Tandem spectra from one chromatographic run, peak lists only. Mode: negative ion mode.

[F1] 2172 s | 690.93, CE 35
top: 673.28
high: 392.99 / 603.92 / 622.81 / 630.37 / 636.87 / 646.37 / 655.79
mid: 530.22 / 645.12 / 668.32 / 688.82

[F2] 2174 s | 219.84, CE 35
top: 201.17 / 202.04
mid: 205.12 / 219.86
low: 114.05 / 198.98 / 202.87 / 204.02

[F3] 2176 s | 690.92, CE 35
top: 681.87
high: 644.82 / 672.92 / 673.80
mid: 591.66 / 598.89
low: 610.65 / 623.12 / 649.20

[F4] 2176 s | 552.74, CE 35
top: 365.49 / 506.57 / 535.34
high: 494.59 / 496.83 / 505.84 / 543.84 / 552.71
mid: 508.81 / 525.78 / 534.38

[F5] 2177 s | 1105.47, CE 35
top: 1086.28
mid: 893.93 / 1066.37

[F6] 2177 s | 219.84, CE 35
top: 201.17 / 201.94
high: 219.94
mid: 126.12 / 183.66 / 192.10 / 204.92
low: 174.24 / 175.33 / 176.25

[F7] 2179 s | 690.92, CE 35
top: 673.01
high: 563.06 / 659.28
mid: 429.44 / 671.85

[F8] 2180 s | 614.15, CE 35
top: 596.37 / 605.37
high: 521.97 / 525.92 / 528.07 / 552.83 / 555.55 / 568.02 / 585.60 / 591.12
mid: 305.92 / 527.07 / 554.02

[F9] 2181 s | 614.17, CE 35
top: 604.31 / 605.45
high: 334.16 / 533.24 / 545.68 / 550.99 / 570.36 / 578.08 / 585.33
mid: 456.18 / 468.13 / 531.04 / 556.35

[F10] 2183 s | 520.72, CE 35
top: 490.58 / 502.71 / 505.00
high: 363.84 / 447.36 / 457.20 / 477.11 / 497.41 / 501.91
mid: 474.01 / 520.86

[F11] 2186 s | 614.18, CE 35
top: 550.52 / 577.89 / 595.84 / 604.78
high: 523.57 / 569.09 / 581.92 / 588.87 / 596.82 / 614.40
mid: 329.34 / 427.84 / 479.78 / 518.15 / 525.70 / 533.11 / 537.09 / 545.87

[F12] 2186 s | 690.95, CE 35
top: 572.21 / 682.59
high: 585.09 / 654.97
mid: 640.48 / 663.54 / 690.77

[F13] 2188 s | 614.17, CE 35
top: 595.86
high: 567.84 / 593.93 / 596.80 / 600.98
mid: 294.19 / 407.27 / 524.11 / 527.32 / 546.02 / 550.19 / 572.90 / 574.07 / 597.78

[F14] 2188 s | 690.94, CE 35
top: 635.80 / 646.81
high: 519.49 / 627.98 / 672.77 / 691.07
mid: 594.89 / 633.23 / 662.33 / 669.93 / 673.44

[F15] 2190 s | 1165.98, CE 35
top: 1006.40
high: 905.98 / 1094.55

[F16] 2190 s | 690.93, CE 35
top: 628.80 / 645.12 / 672.93
high: 670.47
mid: 654.08

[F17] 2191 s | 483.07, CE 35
top: 436.61 / 439.10 / 474.24
high: 394.09 / 437.32 / 464.35
mid: 290.52 / 383.19 / 394.80 / 414.93 / 438.16 / 452.71 / 459.69 / 465.18 / 465.97 / 467.75 / 469.06 / 482.99

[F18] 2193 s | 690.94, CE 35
top: 484.15 / 645.45 / 658.90 / 690.61
high: 673.49

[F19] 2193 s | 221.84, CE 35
top: 203.78
high: 177.86
mid: 66.84 / 176.08 / 185.84 / 206.78 / 221.90
low: 165.03 / 177.20 / 204.95

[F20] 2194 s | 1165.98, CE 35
top: 1006.09
low: 1165.73

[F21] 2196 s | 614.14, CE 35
top: 568.94 / 572.31 / 578.65 / 595.88
high: 329.07 / 408.01 / 500.50 / 501.21 / 568.31 / 577.51 / 583.29 / 588.67 / 597.08 / 614.00
mid: 517.81 / 567.68 / 570.57 / 585.04

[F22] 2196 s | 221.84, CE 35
top: 203.88
high: 177.56 / 221.92
mid: 178.17 / 185.92 / 204.71 / 219.17

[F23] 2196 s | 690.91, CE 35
top: 644.83 / 658.84 / 667.43 / 673.78
high: 539.22 / 572.43 / 682.03
mid: 636.98 / 646.51 / 654.93 / 688.53

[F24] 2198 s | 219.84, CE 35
top: 201.13 / 201.97
mid: 93.02 / 175.92 / 204.95
low: 173.04 / 203.04 / 219.75

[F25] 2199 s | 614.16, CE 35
top: 567.57 / 596.59 / 606.81
high: 511.40 / 595.87 / 614.55
mid: 525.16 / 546.00 / 568.26 / 579.01 / 584.62 / 606.09
low: 554.26

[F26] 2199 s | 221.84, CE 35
top: 203.78
mid: 204.74
low: 175.12 / 178.04

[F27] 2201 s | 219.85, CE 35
top: 201.04 / 201.82
mid: 219.84
low: 145.17 / 172.91 / 203.24 / 204.91

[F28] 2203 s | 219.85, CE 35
top: 201.57
mid: 175.03 / 202.99 / 205.06 / 219.85
low: 175.95 / 181.89

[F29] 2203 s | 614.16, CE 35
top: 567.81
high: 484.19 / 596.31
mid: 527.47 / 545.81 / 551.26 / 569.14 / 570.34 / 595.03 / 604.61 / 605.93
low: 485.25 / 543.13 / 600.10

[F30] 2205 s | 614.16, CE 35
top: 568.01
high: 517.89 / 583.54
mid: 353.13 / 456.50 / 459.38 / 467.98 / 528.71 / 531.99 / 549.02 / 558.76 / 569.09 / 569.96 / 595.72 / 597.04

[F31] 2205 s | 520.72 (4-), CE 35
top: 502.68
high: 425.11 / 509.94 / 520.79
mid: 236.12 / 383.93 / 387.13 / 418.50 / 436.33 / 460.02 / 475.07 / 501.26

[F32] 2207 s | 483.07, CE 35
top: 438.96 / 451.02 / 460.22
high: 174.92 / 436.99 / 463.30 / 464.86
mid: 206.11 / 332.86 / 335.16 / 336.76 / 391.06 / 400.38 / 408.75 / 437.70 / 447.11 / 466.27 / 482.86

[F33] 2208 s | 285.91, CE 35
top: 239.95
mid: 241.78 / 243.68 / 267.16 / 268.04
low: 216.19

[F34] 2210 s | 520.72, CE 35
top: 502.86
high: 474.02 / 498.59 / 511.65
mid: 475.00
low: 476.82 / 506.03

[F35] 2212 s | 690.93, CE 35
top: 672.66
high: 667.92
mid: 619.40 / 632.59 / 644.33 / 671.14

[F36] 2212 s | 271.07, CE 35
top: 225.04
high: 252.95
mid: 227.05 / 238.71 / 251.03
low: 199.45 / 234.79

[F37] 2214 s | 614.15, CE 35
top: 595.79 / 614.51
high: 453.97 / 570.66 / 592.14 / 606.26
mid: 431.14 / 528.74 / 547.08 / 558.75 / 568.21 / 569.10 / 596.77 / 605.32

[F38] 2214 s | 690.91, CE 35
top: 672.75 / 690.72
high: 578.21 / 599.03 / 644.92
mid: 561.29 / 648.00 / 652.94 / 674.57 / 676.03
low: 681.98

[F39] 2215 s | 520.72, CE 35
top: 484.04 / 497.58 / 502.94
high: 471.47 / 474.98 / 476.21
mid: 221.20 / 283.21 / 452.78 / 474.27 / 476.89 / 485.11 / 486.10 / 504.98 / 511.42 / 520.46

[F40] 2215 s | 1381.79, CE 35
top: 1381.49

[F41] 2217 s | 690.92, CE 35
top: 576.95 / 644.92 / 673.03 / 682.81
high: 632.89
mid: 646.46 / 673.77

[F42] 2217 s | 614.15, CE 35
top: 552.86 / 567.89 / 595.70 / 606.37
high: 426.14 / 487.84 / 531.04 / 575.64 / 577.73
mid: 562.11 / 586.85 / 590.96

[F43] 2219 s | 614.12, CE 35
top: 518.01 / 565.47 / 567.89
high: 512.53 / 528.77 / 597.27

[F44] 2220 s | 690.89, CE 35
top: 627.51
high: 622.74 / 624.20 / 646.85 / 672.51 / 682.17 / 684.14 / 690.65
mid: 521.12 / 585.56 / 598.62 / 601.97 / 644.75 / 673.18

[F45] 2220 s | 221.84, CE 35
top: 203.79
mid: 175.84 / 177.91 / 207.04 / 221.97

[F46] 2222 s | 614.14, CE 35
top: 595.71
high: 480.15 / 500.12 / 546.04 / 568.01 / 569.06
mid: 266.34 / 391.35 / 523.71 / 546.90

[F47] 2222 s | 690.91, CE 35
top: 617.99 / 637.13 / 644.71 / 653.44
high: 628.76 / 634.83 / 673.06 / 690.70
mid: 328.27 / 378.38 / 455.22 / 551.03 / 600.80 / 623.15 / 654.25 / 667.44 / 682.44

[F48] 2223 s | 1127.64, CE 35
top: 1127.55
high: 1108.85

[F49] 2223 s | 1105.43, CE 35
top: 1105.44
high: 388.21
mid: 644.20 / 744.29 / 1034.47 / 1062.65 / 1063.57 / 1086.07

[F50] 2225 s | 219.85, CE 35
top: 201.08 / 202.00
mid: 205.16
low: 175.32 / 175.99

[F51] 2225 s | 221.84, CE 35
top: 203.88
mid: 86.75 / 177.19 / 178.06 / 202.82 / 221.99
low: 134.20 / 176.00 / 205.23

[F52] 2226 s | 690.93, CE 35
top: 644.60 / 654.19 / 666.91
high: 400.16 / 646.72 / 648.22 / 667.80 / 672.82
mid: 649.95 / 672.10 / 681.99

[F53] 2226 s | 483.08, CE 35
top: 436.88 / 464.89
high: 311.15 / 387.15 / 426.82 / 435.43 / 439.14 / 459.92
mid: 271.16 / 309.31 / 349.02 / 409.84 / 414.62 / 426.08 / 440.05 / 456.79 / 463.24 / 473.73

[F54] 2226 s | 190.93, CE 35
top: 146.87 / 173.12

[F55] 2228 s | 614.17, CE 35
top: 522.38 / 569.63 / 596.20 / 604.94
high: 526.95 / 567.79 / 568.95 / 573.37 / 578.13 / 582.74 / 592.56 / 596.99
mid: 518.08 / 526.28 / 575.52 / 576.97

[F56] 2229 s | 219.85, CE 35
top: 201.08 / 201.92
mid: 173.86 / 176.92 / 183.86 / 204.09 / 204.90 / 219.74
low: 173.08 / 214.75

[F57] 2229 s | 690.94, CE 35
top: 644.80 / 672.75
high: 606.15 / 610.07 / 653.72 / 667.86 / 682.72 / 691.02
mid: 582.75 / 640.26 / 646.82 / 652.10 / 654.77 / 671.71 / 673.68

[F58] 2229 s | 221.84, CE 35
top: 203.84
high: 177.89
mid: 176.00 / 177.13 / 185.93 / 221.77
low: 179.19 / 204.94 / 207.10

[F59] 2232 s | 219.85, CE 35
top: 201.14 / 201.99
mid: 173.90 / 175.01 / 203.38 / 204.36 / 205.00 / 220.03

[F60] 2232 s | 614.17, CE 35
top: 467.12 / 524.92 / 576.83 / 596.75
high: 505.40 / 542.29 / 567.74 / 596.12 / 604.89 / 605.71
mid: 272.21 / 475.67 / 514.34 / 568.82 / 591.19

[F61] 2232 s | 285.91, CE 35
top: 239.84
high: 266.99 / 268.06
mid: 197.88 / 242.05 / 247.88 / 249.82 / 270.02
low: 153.82 / 243.81

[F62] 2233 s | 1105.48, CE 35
top: 1019.56 / 1086.25
mid: 874.17 / 1062.19

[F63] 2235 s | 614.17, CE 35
top: 552.64 / 591.09 / 595.76
high: 310.15 / 482.01 / 518.31 / 571.92 / 596.58
mid: 259.39 / 270.90 / 540.22 / 567.77 / 568.66 / 569.57 / 586.95

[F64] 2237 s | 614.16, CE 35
top: 469.73 / 523.97 / 525.82 / 568.88 / 569.87 / 596.24
high: 395.02 / 398.15 / 518.75 / 538.88 / 567.83 / 585.06 / 592.49 / 597.13
mid: 523.28 / 586.80

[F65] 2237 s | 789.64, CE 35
top: 743.80 / 760.75
high: 322.73 / 688.82 / 733.89 / 767.74
mid: 781.15

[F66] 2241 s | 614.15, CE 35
top: 567.95 / 581.56 / 595.81
high: 566.73 / 570.79 / 600.13
mid: 546.07 / 556.65 / 593.96 / 614.35

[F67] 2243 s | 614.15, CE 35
top: 567.74 / 569.96 / 595.93 / 614.41
high: 306.09 / 367.46 / 539.92 / 591.92 / 598.91 / 605.32
mid: 518.09 / 535.92 / 551.05 / 551.81 / 570.65 / 576.33 / 578.21 / 591.31

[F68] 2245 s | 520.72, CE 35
top: 415.18 / 457.04 / 475.12 / 475.92 / 484.49 / 493.40
high: 162.66 / 342.11

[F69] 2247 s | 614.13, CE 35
top: 569.57 / 586.56 / 590.63 / 595.64
high: 462.98 / 465.54 / 525.06 / 567.82 / 568.42 / 571.93
mid: 281.99 / 523.77 / 532.53 / 551.91 / 570.20 / 596.94

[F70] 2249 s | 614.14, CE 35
top: 567.86 / 578.09 / 613.98
high: 457.41 / 477.60 / 571.94 / 585.84 / 593.35 / 594.76 / 595.61

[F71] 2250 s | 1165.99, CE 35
top: 1005.94
high: 1163.21
mid: 703.75 / 1107.63 / 1148.63

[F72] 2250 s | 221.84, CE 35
top: 203.90
mid: 177.80 / 221.94
low: 87.03 / 115.15 / 148.99 / 178.41 / 186.17 / 193.90 / 205.12

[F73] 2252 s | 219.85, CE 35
top: 201.11 / 201.91
mid: 204.89
low: 175.09 / 176.10 / 203.15 / 219.86

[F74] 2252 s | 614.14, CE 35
top: 567.60 / 587.13 / 591.15 / 596.39
high: 295.16 / 524.58 / 579.29
mid: 410.17 / 425.25 / 550.31 / 569.59 / 595.56 / 604.66

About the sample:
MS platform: LTQ-FT (Thermo Fisher Scientific)
Sample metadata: blank or medium control
Study: LC-MS analysis of parsley
